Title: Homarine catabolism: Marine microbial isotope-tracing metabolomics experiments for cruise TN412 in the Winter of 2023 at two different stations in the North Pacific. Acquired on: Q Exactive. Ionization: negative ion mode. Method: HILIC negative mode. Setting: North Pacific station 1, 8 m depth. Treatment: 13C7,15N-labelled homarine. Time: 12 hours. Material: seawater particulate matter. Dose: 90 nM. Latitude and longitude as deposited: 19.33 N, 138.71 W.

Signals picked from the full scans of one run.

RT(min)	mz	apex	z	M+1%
12.75	151.056	6.3e4	-	-
12.75	149.049	4.4e4	-	-
12.77	186.078	2.0e5	-	-
12.77	125.035	1.2e5	-	-
12.77	137.035	1.0e5	-	-
12.77	230.105	5.3e4	-	-
12.77	150.059	4.6e4	-	-
12.77	122.071	4.0e4	-	-
12.78	244.017	1.1e5	-	-
12.78	149.055	7.6e4	-	-
12.81	61.001	3.6e5	-	-
12.81	181.014	6.1e4	-	-
12.83	61.017	2.3e5	-	-
12.83	194.997	4.1e4	-	-
12.86	177.078	1.6e5	-	-
12.86	61.017	1.0e5	-	-
12.86	216.089	8.8e4	-	-
12.88	317.055	1.4e5	-	-
12.88	207.088	4.1e4	-	-
12.89	226.054	1.0e5	-	-
12.91	61.004	5.7e4	-	-
12.92	92.024	5.2e5	-	-
12.94	180.958	5.8e4	-	-
12.97	201.078	8.6e4	-	-
12.98	310.898	5.3e4	-	-
13.00	144.056	1.6e5	-	-
13.00	202.073	1.1e5	-	-
13.00	176.082	4.8e4	-	-
13.00	112.039	4.7e4	-	-
13.00	137.071	4.5e4	-	-
13.02	163.062	4.1e5	-	-
13.02	160.051	1.5e5	-	-
13.02	132.029	1.3e5	-	-
13.02	146.035	1.1e5	-	-
13.02	184.062	1.1e5	-	-
13.02	114.019	7.8e4	-	-
13.02	158.047	6.8e4	-	-
13.02	191.057	6.2e4	-	-
13.02	174.078	5.8e4	-	-
13.02	155.036	5.8e4	-	-
13.02	158.072	5.3e4	-	-
13.02	200.058	4.9e4	-	-
13.02	132.019	4.8e4	-	-
13.02	179.057	4.7e4	-	-
13.02	169.051	4.1e4	-	-
13.02	151.039	4.1e4	-	-
13.02	143.035	4.1e4	-	-
13.02	121.059	4.0e4	-	-
13.05	173.083	1.4e5	-	-
13.05	76.987	1.2e5	-	-
13.05	162.078	8.6e4	-	-
13.05	125.071	4.2e4	-	-
13.08	215.010	4.9e4	-	-
13.09	256.923	4.1e4	-	-
13.12	61.027	7.5e4	-	-
13.12	258.944	5.1e4	-	-
13.12	110.024	4.3e4	-	-
13.14	90.970	3.6e5	-	-
13.14	257.948	4.7e4	-	-
13.14	257.922	4.2e4	-	-
13.15	253.925	4.0e4	-	-
13.17	203.094	6.9e4	-	-
13.17	134.054	4.4e4	-	-
13.20	131.035	4.5e5	-	-
13.20	140.965	1.7e5	-	-
13.20	184.062	9.1e4	-	-
13.20	115.029	7.2e4	-	-
13.20	107.037	6.6e4	-	-
13.20	158.035	4.9e4	-	-
13.20	176.082	4.4e4	-	-
13.20	237.089	4.3e4	-	-
13.22	172.062	1.2e5	-	-
13.22	193.073	5.4e4	-	-
13.23	134.981	2.6e5	-	-
13.26	61.001	2.1e5	-	-
13.26	149.046	1.4e5	-	-
13.26	112.039	5.3e4	-	-
13.28	288.958	4.3e4	-	-
13.32	143.035	4.4e4	-	-
13.32	89.023	4.1e4	-	-
13.36	322.919	4.0e4	-	-
13.37	254.924	5.8e4	-	-
13.39	160.062	7.2e4	-	-
13.39	108.039	6.9e4	-	-
13.39	92.032	6.8e4	-	-
13.39	300.924	5.2e4	-	-
13.39	244.925	4.9e4	-	-
13.40	117.018	4.8e5	-	-
13.42	147.029	1.6e5	-	-
13.42	61.036	6.9e4	-	-
13.43	136.051	5.3e5	1	7
13.43	81.045	5.0e5	-	-
13.43	105.045	4.7e5	-	-
13.43	122.035	4.6e5	-	-
13.43	110.035	3.8e5	-	-
13.43	107.043	3.7e5	-	-
13.43	95.024	3.6e5	-	-
13.43	107.024	3.1e5	-	-
13.43	157.051	3.1e5	-	-
13.43	150.066	3.1e5	-	-
13.43	65.997	3.0e5	-	-
13.43	108.019	2.8e5	-	-
13.43	86.024	2.5e5	-	-
13.43	124.051	2.4e5	-	-
13.43	111.055	2.3e5	-	-
13.43	121.040	2.1e5	-	-
13.43	69.008	2.1e5	-	-
13.43	98.024	2.0e5	-	-
13.43	97.040	1.9e5	-	-
13.43	138.066	1.8e5	-	-
13.43	67.029	1.7e5	-	-
13.43	177.078	1.6e5	-	-
13.43	125.035	1.6e5	-	-
13.43	99.019	1.6e5	-	-
13.43	134.071	1.5e5	-	-
13.43	173.083	1.3e5	-	-
13.43	108.056	1.3e5	-	-
13.43	111.019	1.3e5	-	-
13.43	135.030	1.1e5	-	-
13.43	84.019	1.1e5	-	-
13.43	114.019	1.0e5	-	-
13.43	94.029	9.0e4	-	-
13.43	166.062	8.9e4	-	-
13.43	139.050	8.7e4	-	-
13.43	120.019	8.1e4	-	-
13.43	96.008	8.1e4	-	-
13.43	98.035	7.9e4	-	-
13.43	94.004	7.9e4	-	-
13.43	94.040	6.9e4	-	-
13.43	191.093	6.6e4	-	-
13.43	158.072	6.3e4	-	-
13.43	179.057	6.1e4	-	-
13.43	117.045	6.1e4	-	-
13.43	193.073	6.0e4	-	-
13.43	76.003	6.0e4	-	-
13.43	123.067	5.5e4	-	-
13.43	188.094	5.3e4	-	-
13.43	159.030	5.2e4	-	-
13.43	154.061	5.2e4	-	-
13.43	158.963	5.1e4	-	-
13.43	176.046	5.1e4	-	-
13.43	230.105	5.1e4	-	-
13.43	129.055	5.1e4	-	-
13.43	146.046	4.9e4	-	-
13.43	119.035	4.5e4	-	-
13.43	93.045	4.1e4	-	-
13.43	174.940	4.1e4	-	-
13.45	61.004	9.4e4	-	-
13.45	221.943	4.6e4	-	-
13.46	214.082	1.2e5	-	-
13.48	76.987	1.4e5	-	-
13.48	72.008	5.0e4	-	-
13.48	148.062	4.9e4	-	-
13.48	199.074	4.6e4	-	-
13.49	76.990	4.2e5	-	-
13.51	210.059	8.3e4	-	-
13.53	161.046	1.2e5	-	-
13.53	100.039	8.2e4	-	-
13.53	165.078	8.0e4	-	-
13.53	301.925	4.4e4	-	-
13.54	156.000	9.1e4	-	-
13.54	71.013	4.8e4	-	-
13.56	90.970	3.6e5	-	-
13.57	75.993	3.7e5	-	-
13.57	84.044	4.2e4	-	-
13.57	220.938	4.1e4	-	-
13.59	129.091	7.5e4	-	-
13.59	135.970	4.0e4	-	-
13.60	145.013	6.7e4	-	-
13.60	228.089	6.5e4	-	-
13.60	169.098	4.2e4	-	-
13.62	310.898	5.7e4	-	-
13.65	142.962	4.4e4	-	-
13.68	177.040	7.0e4	-	-
13.71	61.017	2.1e5	-	-
13.71	61.018	1.3e5	-	-
13.71	89.023	6.2e4	-	-
13.73	173.977	4.9e4	-	-
13.74	117.019	6.1e4	-	-
13.74	162.078	6.0e4	-	-
13.74	148.062	5.8e4	-	-
13.74	193.073	5.7e4	-	-
13.74	94.040	4.3e4	-	-
13.74	241.085	4.3e4	-	-
13.76	133.013	4.9e5	1	8
13.76	61.001	3.1e5	-	-
13.76	191.093	5.2e4	-	-
13.76	221.943	5.0e4	-	-
13.77	288.909	4.7e4	-	-
13.77	155.036	4.4e4	-	-
13.77	176.046	4.3e4	-	-
13.77	255.424	4.2e4	-	-
13.77	312.398	4.2e4	-	-
13.83	122.071	5.6e4	-	-
13.83	257.948	5.4e4	-	-
13.85	76.987	8.2e4	-	-
13.85	256.424	4.6e4	-	-
13.88	254.425	4.1e4	-	-
13.91	162.067	1.9e5	-	-
13.91	179.056	7.8e4	-	-
13.91	137.046	4.2e4	-	-
13.91	158.035	4.1e4	-	-
13.93	175.024	2.1e5	-	-
13.94	61.027	6.6e4	-	-
13.94	230.955	4.1e4	-	-
13.97	214.081	1.1e5	-	-
13.99	192.972	1.8e5	-	-
13.99	178.062	6.3e4	-	-
14.00	115.003	4.9e4	-	-
14.00	76.003	4.1e4	-	-
14.00	147.056	4.1e4	-	-
14.02	212.132	4.2e4	-	-
14.04	103.003	1.9e5	-	-
14.04	121.029	1.5e5	-	-
14.04	220.945	8.1e4	-	-
14.05	165.019	3.6e5	-	-
14.07	288.958	4.9e4	-	-
14.07	167.057	4.3e4	-	-
14.07	169.051	4.2e4	-	-
14.08	133.984	2.5e5	-	-
14.08	71.013	5.2e4	-	-
14.10	133.013	4.6e5	1	6
14.13	91.021	1.4e5	-	-
14.14	312.897	4.3e4	-	-
14.18	311.897	6.6e4	-	-
14.19	206.952	8.3e4	-	-
14.19	129.055	4.1e4	-	-
14.21	61.017	1.1e5	-	-
14.22	61.001	2.5e5	-	-
14.22	200.057	4.3e4	-	-
14.24	203.093	4.1e4	-	-
14.25	121.040	1.3e5	-	-
14.25	107.037	5.0e4	-	-
14.28	180.077	4.8e4	-	-
14.30	221.445	4.9e4	-	-
14.30	149.054	4.3e4	-	-
14.33	61.036	6.9e4	-	-
14.36	214.082	1.2e5	-	-
14.38	176.082	4.5e4	-	-
14.41	193.973	5.5e4	-	-
14.41	107.037	5.3e4	-	-
14.41	147.056	4.2e4	-	-
14.44	75.993	3.5e5	-	-
14.44	61.002	1.4e5	-	-
14.45	255.923	6.3e4	-	-
14.47	116.928	2.6e5	-	-
14.47	146.072	1.6e5	-	-
14.47	172.062	1.5e5	-	-
14.47	169.051	4.8e4	-	-
14.47	95.060	4.8e4	-	-
14.48	116.024	1.8e5	-	-
14.48	89.013	1.4e5	-	-
14.48	133.059	7.3e4	-	-
14.48	117.020	7.1e4	-	-
14.48	115.029	6.7e4	-	-
14.48	94.992	5.9e4	-	-
14.48	155.036	5.5e4	-	-
14.48	199.073	4.7e4	-	-
14.48	84.044	4.6e4	-	-
14.48	199.062	4.4e4	-	-
14.48	121.059	4.2e4	-	-
14.52	61.017	2.3e5	-	-
14.53	191.975	1.7e5	-	-
14.53	254.425	5.0e4	-	-
14.53	221.943	4.4e4	-	-
14.53	359.890	4.2e4	-	-
14.55	310.898	6.7e4	-	-
14.55	233.934	4.2e4	-	-
14.56	312.897	5.4e4	-	-
14.58	190.974	4.4e5	-	-
14.58	172.976	1.6e5	-	-
14.58	187.958	5.5e4	-	-
14.58	173.977	4.6e4	-	-
14.59	139.050	7.2e4	-	-
14.59	360.889	5.0e4	-	-
14.61	158.072	4.8e4	-	-
14.64	82.029	3.8e5	-	-
14.64	108.039	7.5e4	-	-
14.64	143.036	5.3e4	-	-
14.64	159.030	4.1e4	-	-
14.66	172.051	4.0e4	-	-
14.69	98.024	1.7e5	-	-
14.69	210.078	7.6e4	-	-
14.69	225.089	7.0e4	-	-
14.69	204.089	5.6e4	-	-
14.69	72.008	5.3e4	-	-
14.69	84.044	5.0e4	-	-
14.69	205.073	4.5e4	-	-
14.70	163.062	5.0e5	-	-
14.70	90.009	4.6e5	-	-
14.70	133.051	4.5e5	-	-
14.70	118.040	4.3e5	-	-
14.70	110.035	4.2e5	-	-
14.70	134.035	4.2e5	-	-
14.70	150.067	4.2e5	-	-
14.70	123.055	4.0e5	-	-
14.70	159.067	3.9e5	-	-
14.70	124.051	3.8e5	-	-
14.70	108.019	3.7e5	-	-
14.70	107.024	3.7e5	-	-
14.70	95.024	3.6e5	-	-
14.70	93.008	3.2e5	-	-
14.70	65.997	3.2e5	-	-
14.70	111.055	2.9e5	-	-
14.70	175.062	2.9e5	-	-
14.70	147.067	2.7e5	-	-
14.70	138.066	2.6e5	-	-
14.70	186.078	2.6e5	-	-
14.70	121.040	2.6e5	-	-
14.70	189.078	2.4e5	-	-
14.70	177.078	2.2e5	-	-
14.70	69.008	2.1e5	-	-
14.70	97.040	2.1e5	-	-
14.70	149.046	1.8e5	-	-
14.70	133.040	1.7e5	-	-
14.70	134.072	1.7e5	-	-
14.70	76.987	1.7e5	-	-
14.70	160.051	1.6e5	-	-
14.70	173.046	1.6e5	-	-
14.70	96.056	1.6e5	-	-
14.70	187.062	1.6e5	-	-
14.70	99.019	1.5e5	-	-
14.70	161.046	1.5e5	-	-
14.70	74.024	1.5e5	-	-
14.70	111.019	1.5e5	-	-
14.70	108.056	1.4e5	-	-
14.70	119.024	1.4e5	-	-
14.70	146.035	1.4e5	-	-
14.70	125.035	1.4e5	-	-
14.70	198.078	1.4e5	-	-
14.70	84.019	1.3e5	-	-
14.70	190.073	1.3e5	-	-
14.70	117.020	1.3e5	-	-
14.70	104.024	1.2e5	-	-
14.70	216.089	1.2e5	-	-
14.70	137.035	1.2e5	-	-
14.70	202.073	1.2e5	-	-
14.70	160.062	1.1e5	-	-
14.70	161.083	1.1e5	-	-
14.70	135.067	1.1e5	-	-
14.70	183.067	1.1e5	-	-
14.70	114.019	1.1e5	-	-
14.70	185.083	9.8e4	-	-
14.70	150.030	9.6e4	-	-
14.70	79.029	9.5e4	-	-
14.70	158.047	9.2e4	-	-
14.70	138.030	9.0e4	-	-
14.70	164.046	8.8e4	-	-
14.70	113.035	8.8e4	-	-
14.70	94.040	8.8e4	-	-
14.70	162.078	8.6e4	-	-
14.70	123.019	8.6e4	-	-
14.70	152.046	8.5e4	-	-
14.70	135.030	8.3e4	-	-
14.70	96.008	8.3e4	-	-
14.70	140.046	8.2e4	-	-
14.70	151.062	8.1e4	-	-
14.70	127.050	8.0e4	-	-
14.70	200.094	7.9e4	-	-
14.70	94.004	7.7e4	-	-
14.70	112.039	7.7e4	-	-
14.70	191.093	7.7e4	-	-
14.70	98.035	7.6e4	-	-
14.70	203.093	7.1e4	-	-
14.70	193.073	7.1e4	-	-
14.70	174.078	6.7e4	-	-
14.70	188.057	6.2e4	-	-
14.70	119.035	6.0e4	-	-
14.70	93.045	5.5e4	-	-
14.70	151.051	5.4e4	-	-
14.70	154.061	5.4e4	-	-
14.70	126.030	5.2e4	-	-
14.70	191.057	5.0e4	-	-
14.70	158.035	4.3e4	-	-
14.70	169.051	4.2e4	-	-
14.70	230.105	4.2e4	-	-
14.72	221.439	5.3e4	-	-
14.73	220.945	6.5e4	-	-
14.73	256.923	5.4e4	-	-
14.76	256.424	6.8e4	-	-
14.76	61.027	6.1e4	-	-
14.76	263.912	4.2e4	-	-
14.78	89.023	4.6e4	-	-
14.79	256.947	1.3e5	-	-
14.79	149.008	4.0e4	-	-
14.81	230.967	4.7e4	-	-
14.81	132.019	4.5e4	-	-
14.83	111.055	1.8e5	-	-
14.83	61.017	1.3e5	-	-
14.83	149.054	4.3e4	-	-
14.83	254.924	4.2e4	-	-
14.83	146.055	4.1e4	-	-
14.84	90.970	3.7e5	-	-
14.84	76.003	5.6e4	-	-
14.86	135.982	5.4e4	-	-
14.86	146.024	4.7e4	-	-
14.86	95.060	4.3e4	-	-
14.86	137.046	4.2e4	-	-
14.86	132.039	4.0e4	-	-
14.87	148.961	1.1e5	-	-
